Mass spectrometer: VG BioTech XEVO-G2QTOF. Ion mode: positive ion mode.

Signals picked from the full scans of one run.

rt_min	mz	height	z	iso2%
10.64	188.962	1.5e2	-	-
10.64	195.989	1.4e2	-	-
10.64	149.024	2.7e2	-	-
10.64	114.015	1.3e2	-	-
10.64	251.135	1.2e2	-	-
10.65	147.933	1.9e2	-	-
10.65	140.991	1.8e2	-	-
10.66	90.509	3.6e2	-	-
10.66	153.124	2.1e2	-	-
10.66	156.990	1.9e2	-	-
10.66	281.253	1.3e2	-	-
10.66	176.094	1.4e2	-	-
10.67	182.960	1.8e2	-	-
10.67	623.255	1.7e2	-	-
10.67	207.157	1.2e2	-	-
10.68	255.226	1.4e2	-	-
10.68	156.984	1.6e2	-	-
10.68	284.265	1.4e2	-	-
10.68	91.503	2.2e2	-	-
10.68	101.069	1.5e2	-	-
10.69	130.048	2.0e2	-	-
10.69	91.504	2.0e2	-	-
10.70	190.955	2.2e2	-	-
10.70	256.914	1.7e2	-	-
10.70	148.060	1.7e2	-	-
10.71	284.910	2.7e2	-	-
10.71	132.529	1.7e2	-	-
10.71	141.983	3.6e2	-	-
10.71	128.106	2.3e2	-	-
10.72	149.930	1.8e2	-	-
10.74	113.016	4.9e2	-	-
10.74	131.532	3.7e2	-	-
10.74	186.978	3.5e2	-	-
10.74	354.408	2.8e2	-	-
10.74	110.019	2.6e2	-	-
10.74	188.956	2.1e2	-	-
10.74	102.128	1.9e2	-	-
10.75	286.908	2.3e2	-	-
10.75	112.517	4.0e2	-	-
10.75	226.179	1.2e2	-	-
10.76	140.992	2.2e2	-	-
10.76	182.960	2.1e2	-	-
10.76	156.991	2.0e2	-	-
10.76	160.983	1.8e2	-	-
10.77	267.267	4.7e2	-	-
10.77	255.234	2.5e2	-	-
10.77	648.218	1.5e2	-	-
10.77	85.075	1.8e2	-	-
10.77	265.251	1.7e2	-	-
10.78	223.988	1.8e2	-	-
10.78	163.039	1.6e2	-	-
10.78	225.169	1.5e2	-	-
10.79	608.241	1.5e2	-	-
10.79	284.259	1.4e2	-	-
10.79	184.982	3.3e2	-	-
10.79	171.149	2.2e2	-	-
10.81	110.020	1.4e2	-	-
10.82	336.332	1.3e2	-	-
10.82	525.377	1.2e2	-	-
10.82	163.036	1.2e2	-	-
10.83	452.397	2.4e2	-	-
10.83	767.490	1.3e2	-	-
10.84	263.241	2.3e2	-	-
10.84	407.337	1.6e2	-	-
10.85	363.313	2.6e2	-	-
10.85	284.914	1.9e2	-	-
10.86	381.076	3.0e2	-	-
10.86	280.273	2.6e2	-	-
10.86	275.259	1.9e2	-	-
10.86	95.084	1.3e2	-	-
10.86	153.128	3.2e2	-	-
10.86	354.414	2.6e2	-	-
10.86	363.304	2.1e2	-	-
10.86	90.505	1.7e2	-	-
10.86	353.084	1.3e2	-	-
10.86	227.186	1.2e2	-	-
10.87	263.233	2.7e2	-	-
10.87	239.146	2.5e2	-	-
10.87	121.065	2.0e2	-	-
10.87	319.283	2.0e2	-	-
10.87	97.104	1.4e2	-	-
10.87	449.116	1.2e2	-	-
10.88	227.200	3.3e2	-	-
10.88	153.134	2.0e2	-	-
10.88	109.102	2.0e2	-	-
10.88	679.416	1.6e2	-	-
10.88	715.200	1.5e2	-	-
10.88	592.378	1.4e2	-	-
10.91	482.406	5.0e2	-	-
10.91	299.255	2.4e2	-	-
10.91	510.429	2.3e2	-	-
10.91	285.274	1.7e2	-	-
10.91	668.627	1.2e2	-	-
10.91	438.377	3.8e2	-	-
10.91	599.641	3.2e2	-	-
10.91	282.253	2.9e2	-	-
10.91	547.356	2.8e2	1	-
10.91	422.376	2.7e2	-	-
10.91	123.117	2.5e2	-	-
10.91	608.265	2.1e2	-	-
